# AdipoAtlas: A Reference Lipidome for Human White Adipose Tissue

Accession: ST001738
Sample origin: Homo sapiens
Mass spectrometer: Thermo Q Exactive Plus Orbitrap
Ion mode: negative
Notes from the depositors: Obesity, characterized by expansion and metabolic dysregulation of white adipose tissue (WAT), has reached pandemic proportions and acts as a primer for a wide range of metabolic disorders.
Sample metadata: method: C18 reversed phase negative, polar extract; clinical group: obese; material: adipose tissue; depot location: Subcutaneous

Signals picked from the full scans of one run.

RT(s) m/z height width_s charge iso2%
713 604.872 5.4e4 104 - -
713 244.948 3.3e4 85 - -
713 712.838 6.3e4 86 - -
713 506.861 5.1e4 85 - -
714 644.851 1.1e5 86 - -
714 452.862 7.5e4 110 - -
714 786.843 6.5e4 16 - -
714 472.418 6.5e4 7 - -
714 571.318 5.4e4 10 - -
714 497.401 4.1e4 11 - -
714 594.854 3.7e4 88 - -
714 724.813 3.7e4 31 - -
714 175.969 3.6e4 106 - -
714 734.829 3.1e4 80 - -
715 430.928 1.1e5 107 - -
715 520.849 7.5e4 107 - -
715 560.886 5.7e4 104 - -
715 333.898 4.3e4 11 - -
715 456.862 3.1e4 14 - -
715 438.874 5.4e4 105 - -
715 246.936 4.0e4 98 - -
716 598.855 7.3e4 94 - -
716 724.872 4.4e4 59 - -
716 634.891 3.3e4 67 - -
717 323.909 3.4e4 108 - -
720 583.884 3.7e4 46 - -
721 160.976 9.2e4 5 - -
721 216.937 6.0e4 19 - -
722 158.978 6.4e5 20 - -
722 446.906 6.2e5 107 - -
722 374.906 2.0e5 110 - -
722 318.952 3.1e4 52 - -
722 236.759 3.1e4 16 - -
722 915.599 3.4e5 9 1 20
722 961.604 2.3e5 7 - -
722 951.576 1.1e5 7 1 34
722 493.336 1.1e5 10 1 -
722 640.839 5.9e4 88 - -
722 963.611 4.8e4 8 - -
722 978.595 3.6e4 9 1 -
722 531.883 3.4e4 102 - -
722 520.838 3.1e4 21 - -
723 500.853 3.2e4 18 - -
724 962.608 1.3e5 7 - -
724 404.882 3.8e4 87 - -
725 160.976 8.6e4 2 - -
727 160.976 8.9e4 25 - -
727 762.540 4.5e4 12 1 -
732 309.280 8.1e4 12 - -
733 138.860 1.5e5 534 - -
733 516.427 1.8e5 9 - -
733 506.398 6.9e4 8 1 -
733 505.332 6.2e4 10 1 -
733 466.235 5.3e4 11 - -
734 116.921 6.9e4 16 - -
734 481.209 4.2e4 11 - -
734 156.981 3.8e4 18 - -
734 265.148 3.8e4 11 - -
735 517.430 5.5e4 9 - -
736 284.267 3.6e5 11 1 -
736 283.264 1.9e5 13 - -
736 352.255 5.2e4 11 - -
737 160.935 1.1e5 14 - -
737 550.200 6.8e4 13 1 -
737 482.213 6.7e4 11 - -
737 414.225 5.2e4 12 - -
737 617.184 4.5e4 16 - -
737 602.210 3.8e4 17 - -
737 413.222 3.6e4 11 - -
737 465.232 3.6e4 11 - -
737 159.939 3.4e4 12 - -
737 351.252 3.3e4 13 - -
737 445.239 3.1e4 10 - -
737 159.975 8.2e4 21 - -
738 186.929 2.3e5 719 - -
738 618.188 8.0e4 15 1 -
738 418.247 5.5e4 10 - -
738 446.242 3.7e4 12 - -
738 549.197 3.4e4 13 - -
738 417.244 3.2e4 10 - -
739 101.934 4.6e4 15 - -
740 158.978 5.6e5 2 - -
740 686.175 4.5e4 15 - -
742 545.226 6.3e4 10 1 -
742 754.162 3.7e4 18 - -
746 216.937 5.0e4 8 - -
750 172.958 5.7e4 7 - -
750 216.937 6.0e4 6 - -
751 574.848 3.1e4 27 - -
752 640.839 6.2e4 26 - -
752 666.842 4.9e4 26 - -
752 594.854 3.6e4 31 - -
752 955.594 1.0e5 7 1 20
752 656.885 9.1e4 29 - -
752 170.833 4.5e4 24 - -
752 380.863 4.0e4 29 - -
753 394.892 8.6e4 34 - -
753 718.856 8.5e4 25 - -
753 526.867 5.9e4 35 - -
753 588.837 5.6e4 24 - -
753 786.843 4.8e4 23 - -
753 850.553 3.4e4 9 1 -
753 562.823 3.1e4 22 - -
753 598.855 6.6e4 25 - -
753 230.900 3.4e4 27 - -
754 160.976 9.2e4 9 - -
754 486.416 5.2e4 9 - -
755 327.921 4.5e4 31 - -
757 216.937 6.2e4 4 - -
757 432.865 3.6e4 28 - -
757 366.875 3.1e4 28 - -
758 958.613 6.9e4 9 - -
758 512.878 4.7e4 24 - -
758 531.883 3.5e4 22 - -
758 169.833 3.7e4 23 - -
759 333.938 9.9e4 29 - -
759 957.610 1.1e5 9 - -
759 724.873 5.0e4 22 - -
760 234.761 1.0e5 25 - -
760 364.878 4.4e4 26 - -
760 469.913 4.2e4 30 - -
760 192.929 3.8e4 33 - -
760 328.904 3.5e4 150 - -
762 646.857 5.0e4 25 - -
763 259.934 5.9e4 32 - -
763 215.868 3.7e4 26 - -
764 322.893 3.1e4 28 - -
764 537.900 3.4e4 27 - -
765 160.976 9.8e4 11 - -
765 604.872 5.4e4 28 - -
765 167.837 4.0e4 24 - -
765 239.949 3.6e4 29 - -
765 708.826 3.4e4 23 - -
766 507.350 4.4e4 10 - -
766 566.834 3.7e4 24 - -
770 216.937 4.7e4 7 - -
772 759.490 2.5e5 14 1 9
772 840.524 2.3e5 11 1 -
772 827.478 1.2e5 18 1 11
772 160.976 9.5e4 4 - -
772 593.406 5.8e4 10 1 -
772 631.479 5.3e4 9 - -
772 987.532 4.9e4 11 - -
772 843.524 4.0e4 10 - -
772 963.452 3.5e4 14 - -
772 851.557 7.1e5 11 - -
772 920.547 6.4e4 10 - -
772 895.465 6.0e4 18 - -
772 409.311 5.6e4 13 1 -
772 853.562 4.5e4 11 - -
772 1054.516 4.2e4 11 1 -
774 681.474 3.5e4 13 1 -
775 918.541 3.5e5 11 1 -
775 804.546 1.4e5 10 1 -
775 842.520 6.0e4 10 - -
775 178.978 4.0e5 165 - -
775 852.559 1.9e5 10 - -
775 867.543 4.4e4 10 - -
775 908.512 4.0e4 11 - -
776 986.528 9.7e4 11 - -
777 206.973 3.8e5 261 - -
779 216.937 4.7e4 4 - -
781 160.976 1.0e5 10 - -
782 216.937 6.0e4 3 - -
786 717.519 6.1e4 15 1 -
791 216.937 6.0e4 18 - -
792 144.893 3.1e4 70 - -
798 160.976 8.1e4 5 - -
799 746.459 1.1e5 9 - -
799 825.479 9.8e4 9 1 -
799 750.422 3.4e4 9 1 57
799 707.497 3.1e4 9 - -
800 802.478 9.4e4 10 1 -
800 740.462 3.1e4 8 - -
801 814.447 3.4e4 9 1 32
801 112.988 3.1e4 11 - -
802 642.493 1.2e5 9 1 14
802 756.488 9.6e5 10 1 10
802 705.491 3.4e5 10 1 -
802 824.476 2.3e5 10 - -
802 160.976 9.2e4 3 - -
802 747.463 4.8e4 8 - -
802 772.462 3.2e4 9 - -
803 644.851 1.1e5 102 - -
803 469.913 5.4e4 98 - -
808 160.976 1.0e5 9 - -
809 218.934 3.4e4 76 - -
810 216.937 6.8e4 13 - -
812 254.917 2.5e5 488 - -
812 462.880 7.2e4 100 - -
812 396.891 4.7e4 90 - -
812 566.834 4.1e4 72 - -
813 436.877 1.5e5 102 - -
813 175.969 3.3e4 59 - -
813 576.864 1.7e5 105 - -
813 572.851 1.2e5 99 - -
813 356.924 6.4e4 150 - -
814 160.976 1.0e5 7 - -
814 234.912 5.4e4 103 - -
815 234.761 1.2e5 76 - -
